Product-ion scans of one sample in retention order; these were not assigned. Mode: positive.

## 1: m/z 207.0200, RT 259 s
VS over 50% | 115.9640
S 15 to 50% | 133.9745
M 4 to 15% | 84.9598, 116.9721, 143.9967, 156.9908, 165.1134, 165.9909, 184.0013

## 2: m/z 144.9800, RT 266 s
VS over 50% | 121.9660
S 15 to 50% | 62.9294
M 4 to 15% | 103.9555, 144.9820

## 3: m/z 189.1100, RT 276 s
VS over 50% | 148.0867, 172.0868
S 15 to 50% | 106.9047, 107.0607, 118.9493, 120.9652, 136.9603, 147.9317, 149.0708, 149.0830, 173.0825
M 4 to 15% | 78.0184, 107.9669, 108.0558, 109.0766, 119.9573, 121.9727, 147.0925, 165.9632

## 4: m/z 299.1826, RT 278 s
VS over 50% | 299.1824
M 4 to 15% | 90.9765, 162.9979, 253.1777
W up to 4% | 130.1281, 152.1247

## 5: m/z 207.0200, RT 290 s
VS over 50% | 115.9640
S 15 to 50% | 133.9746
M 4 to 15% | 84.9598, 116.9725, 156.9906, 165.1135, 165.9907, 184.0015

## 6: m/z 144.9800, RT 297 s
VS over 50% | 121.9661
S 15 to 50% | 62.9294
M 4 to 15% | 103.9555, 144.9821

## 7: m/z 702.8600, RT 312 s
VS over 50% | 90.9766, 158.9639, 226.9516
M 4 to 15% | 63.8963, 344.0853, 345.0063, 362.9272, 429.2797, 523.5993, 567.0170, 700.2433

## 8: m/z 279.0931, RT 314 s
VS over 50% | 279.0933
S 15 to 50% | 219.0568
M 4 to 15% | 90.9764, 249.2686, 250.9089
W up to 4% | 129.9398

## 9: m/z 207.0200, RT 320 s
VS over 50% | 115.9640
S 15 to 50% | 133.9745
M 4 to 15% | 84.9597, 116.9724, 156.9905, 165.1133, 165.9907, 184.0014

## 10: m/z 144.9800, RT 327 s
VS over 50% | 121.9660
S 15 to 50% | 62.9294
M 4 to 15% | 103.9554, 144.9820

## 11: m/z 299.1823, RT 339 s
VS over 50% | 299.1824
M 4 to 15% | 162.9977, 253.1772
W up to 4% | 52.9613, 92.9097, 243.7853

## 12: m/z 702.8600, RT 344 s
VS over 50% | 90.9766, 158.9642, 226.9515
M 4 to 15% | 362.9270

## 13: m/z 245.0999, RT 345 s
VS over 50% | 245.0995
S 15 to 50% | 204.0751
M 4 to 15% | 163.0976, 203.1301
W up to 4% | 64.9779, 81.9646, 85.1018, 104.1119, 115.8575

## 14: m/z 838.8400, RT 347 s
VS over 50% | 158.9639, 226.9513
S 15 to 50% | 90.9765, 362.9264
M 4 to 15% | 294.9376, 430.9133

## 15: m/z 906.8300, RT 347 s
VS over 50% | 158.9639, 226.9514
S 15 to 50% | 90.9765
M 4 to 15% | 362.9265, 430.9138

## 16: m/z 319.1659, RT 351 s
VS over 50% | 90.9766, 319.1665
M 4 to 15% | 64.9777, 250.9168

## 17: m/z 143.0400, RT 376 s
VS over 50% | 79.0179
S 15 to 50% | 70.0128, 88.0231
M 4 to 15% | 56.9652, 120.0234

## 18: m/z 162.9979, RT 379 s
VS over 50% | 100.0243, 140.0296
S 15 to 50% | 118.0349, 121.9577, 139.9820
M 4 to 15% | 80.9451, 82.0138, 84.9596, 113.9638, 116.9661, 122.0191, 123.0402, 138.0339, 140.9721, 141.0504

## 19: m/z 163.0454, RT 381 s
VS over 50% | 100.0243, 140.0296, 163.0457
S 15 to 50% | 82.0138, 116.9661, 118.0348, 121.9575, 139.9819
M 4 to 15% | 80.9312, 80.9452, 84.9597, 113.9634, 122.0190, 123.0401, 138.0338, 140.9720, 141.0511

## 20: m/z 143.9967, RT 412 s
VS over 50% | 84.9597
S 15 to 50% | 102.9701, 120.0235, 122.0191
M 4 to 15% | 79.0180, 97.0075, 120.9807, 121.9660

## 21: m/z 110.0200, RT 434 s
VS over 50% | 87.0040
M 4 to 15% | 56.9652, 77.9988, 79.0179, 88.0041, 88.0231, 96.0092, 97.0095

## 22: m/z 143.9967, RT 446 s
VS over 50% | 84.9597
S 15 to 50% | 102.9701, 120.0234, 122.0191
M 4 to 15% | 79.0179, 88.0231, 97.0075, 120.9807, 121.9660

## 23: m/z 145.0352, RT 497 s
VS over 50% | 122.0191
S 15 to 50% | 84.9597
M 4 to 15% | 97.0075, 121.9660

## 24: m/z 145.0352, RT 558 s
VS over 50% | 122.0191
S 15 to 50% | 84.9597
M 4 to 15% | 97.0076, 121.9660, 145.0350

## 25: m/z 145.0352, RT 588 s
VS over 50% | 122.0191
S 15 to 50% | 84.9597
M 4 to 15% | 97.0076, 121.9661, 145.0352

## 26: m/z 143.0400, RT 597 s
VS over 50% | 79.0180, 84.9597, 88.0231, 120.0235
S 15 to 50% | 70.0128, 97.0075, 102.9701
M 4 to 15% | 56.9652, 60.9580, 102.0129, 120.9806

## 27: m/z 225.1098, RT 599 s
VS over 50% | 84.9597, 162.0074, 225.1100
S 15 to 50% | 101.9497, 113.9637, 141.9587, 142.9614, 143.9967, 156.9754, 159.9691, 160.9716, 160.9865, 201.9745
M 4 to 15% | 72.9373, 102.9700, 131.9744, 134.0126, 137.9712, 160.9168, 161.9702, 178.9580, 180.0173

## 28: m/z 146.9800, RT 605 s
VS over 50% | 123.9643, 124.0148
S 15 to 50% | 122.0191
M 4 to 15% | 64.9276, 64.9551, 97.0075, 105.9537, 123.0227, 128.9507, 142.0255, 146.9799

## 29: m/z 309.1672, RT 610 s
VS over 50% | 309.1669
S 15 to 50% | 245.0692
M 4 to 15% | 80.9480, 124.8811, 163.0721, 169.0471, 227.0608, 250.1938, 263.0807, 267.2277, 304.7391

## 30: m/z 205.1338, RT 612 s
VS over 50% | 113.9636, 205.1333
S 15 to 50% | 131.9741
M 4 to 15% | 116.0528, 141.9786, 154.9903
W up to 4% | 72.9374, 163.0983

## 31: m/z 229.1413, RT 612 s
VS over 50% | 229.1409
W up to 4% | 135.0809, 157.1808, 216.9736

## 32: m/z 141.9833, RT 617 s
VS over 50% | 79.0180, 88.0231
S 15 to 50% | 70.0128
M 4 to 15% | 56.9652, 118.9673

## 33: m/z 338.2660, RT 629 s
VS over 50% | 338.2662
M 4 to 15% | 57.0705, 69.0702, 80.9477, 90.9766, 94.9346, 105.1176, 134.0074, 279.9257

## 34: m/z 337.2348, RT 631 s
VS over 50% | 337.2336
M 4 to 15% | 72.9244, 80.9480, 90.9763, 98.8889, 157.8844, 163.8018, 272.8661, 278.9159, 295.0317, 297.8358, 318.3887, 321.9474
W up to 4% | 64.0166

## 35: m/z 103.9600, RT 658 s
VS over 50% | 58.0654, 60.0809

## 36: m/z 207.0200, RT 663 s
VS over 50% | 115.9640
S 15 to 50% | 133.9745
M 4 to 15% | 84.9596, 156.9906, 165.1134, 165.9908, 184.0013

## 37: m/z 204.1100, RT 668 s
VS over 50% | 113.9636, 131.9741
S 15 to 50% | 154.9902, 163.0978, 204.1120
M 4 to 15% | 83.0606, 121.0758, 122.0709, 162.1029, 163.0862, 164.0818, 186.1029, 187.0981

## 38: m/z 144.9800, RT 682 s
VS over 50% | 121.9660
S 15 to 50% | 62.9294
M 4 to 15% | 103.9554, 144.9819

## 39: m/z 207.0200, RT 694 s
VS over 50% | 115.9640
S 15 to 50% | 133.9745
M 4 to 15% | 84.9597, 143.9969, 156.9906, 165.1133, 165.9909, 166.0972, 184.0012

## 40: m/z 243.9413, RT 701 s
VS over 50% | 107.9668
S 15 to 50% | 90.9764
M 4 to 15% | 56.0462

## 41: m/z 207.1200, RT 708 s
VS over 50% | 115.9640
S 15 to 50% | 84.9598, 133.9745
M 4 to 15% | 116.9717, 143.9967, 156.9905, 165.1132, 165.9907, 184.0015

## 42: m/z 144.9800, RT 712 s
VS over 50% | 121.9660
S 15 to 50% | 62.9294
M 4 to 15% | 103.9555, 144.9820

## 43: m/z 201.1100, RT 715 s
VS over 50% | 90.9766, 160.0877
S 15 to 50% | 64.9777, 74.0963, 75.1000, 91.9800, 117.9606, 133.0767, 159.1575, 161.0189, 184.0865

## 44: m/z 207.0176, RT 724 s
VS over 50% | 115.9641
S 15 to 50% | 133.9746
M 4 to 15% | 84.9598, 116.9724, 143.9967, 156.9908, 165.1134, 165.9907, 184.0014

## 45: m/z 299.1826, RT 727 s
VS over 50% | 299.1828
M 4 to 15% | 162.9974, 253.1773
W up to 4% | 65.9955, 95.9035, 143.8888, 185.8928, 244.7965

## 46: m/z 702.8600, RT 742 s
VS over 50% | 90.9767, 158.9645, 226.9514
M 4 to 15% | 54.9192, 199.1669, 286.0177

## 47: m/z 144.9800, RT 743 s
VS over 50% | 121.9661
S 15 to 50% | 62.9294
M 4 to 15% | 103.9555, 144.9821

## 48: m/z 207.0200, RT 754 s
VS over 50% | 115.9640
S 15 to 50% | 133.9746
M 4 to 15% | 84.9598, 143.9968, 156.9906, 165.1135, 165.9910, 184.0015

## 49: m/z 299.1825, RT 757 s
VS over 50% | 299.1826
M 4 to 15% | 162.9982, 253.1772
W up to 4% | 147.0398, 255.1322

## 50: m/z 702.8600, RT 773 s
VS over 50% | 90.9766, 158.9642, 226.9514
M 4 to 15% | 261.9796, 528.3568, 662.5131

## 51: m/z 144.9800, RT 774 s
VS over 50% | 121.9660
S 15 to 50% | 62.9294
M 4 to 15% | 103.9554, 144.9820

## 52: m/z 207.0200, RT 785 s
VS over 50% | 115.9640
S 15 to 50% | 133.9745
M 4 to 15% | 84.9597, 143.9969, 156.9907, 165.1135, 165.9908, 166.0974, 184.0016

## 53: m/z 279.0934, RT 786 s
VS over 50% | 279.0927
S 15 to 50% | 219.0573
M 4 to 15% | 90.9768, 120.1385

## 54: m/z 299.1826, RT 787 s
VS over 50% | 299.1826
M 4 to 15% | 162.9977, 253.1767
W up to 4% | 90.9764, 120.8911, 135.0015, 283.1389

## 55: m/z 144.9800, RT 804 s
VS over 50% | 121.9661
S 15 to 50% | 62.9294
M 4 to 15% | 103.9555, 144.9821

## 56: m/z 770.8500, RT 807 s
VS over 50% | 90.9764, 158.9643, 226.9515
M 4 to 15% | 65.9476, 137.8336, 147.8115, 180.1815, 281.0942, 362.9245

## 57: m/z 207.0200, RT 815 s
VS over 50% | 115.9640
S 15 to 50% | 133.9745
M 4 to 15% | 84.9597, 143.9967, 156.9904, 165.1134, 165.9907, 184.0013

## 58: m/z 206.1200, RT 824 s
VS over 50% | 115.9640
S 15 to 50% | 133.9745, 184.0012
M 4 to 15% | 58.0655, 116.0530, 123.0439, 124.0865, 148.0871, 156.9907, 164.1187, 165.0635, 165.1137, 165.9909, 189.0909

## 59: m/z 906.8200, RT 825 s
VS over 50% | 158.9642, 226.9513
S 15 to 50% | 90.9766
M 4 to 15% | 64.9780, 153.1035, 294.9428, 430.9121, 548.7888, 659.7043, 696.2159

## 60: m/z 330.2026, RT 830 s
VS over 50% | 124.0869, 165.1134, 207.1239
S 15 to 50% | 90.9766, 166.0973
M 4 to 15% | 83.0605, 148.0868, 220.9346

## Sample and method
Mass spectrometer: Q Exactive
Run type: blank
Method: C18 RP-UHPLC positive, Q Exactive
Dataset: cheese cultures - Jan 2018
Accession: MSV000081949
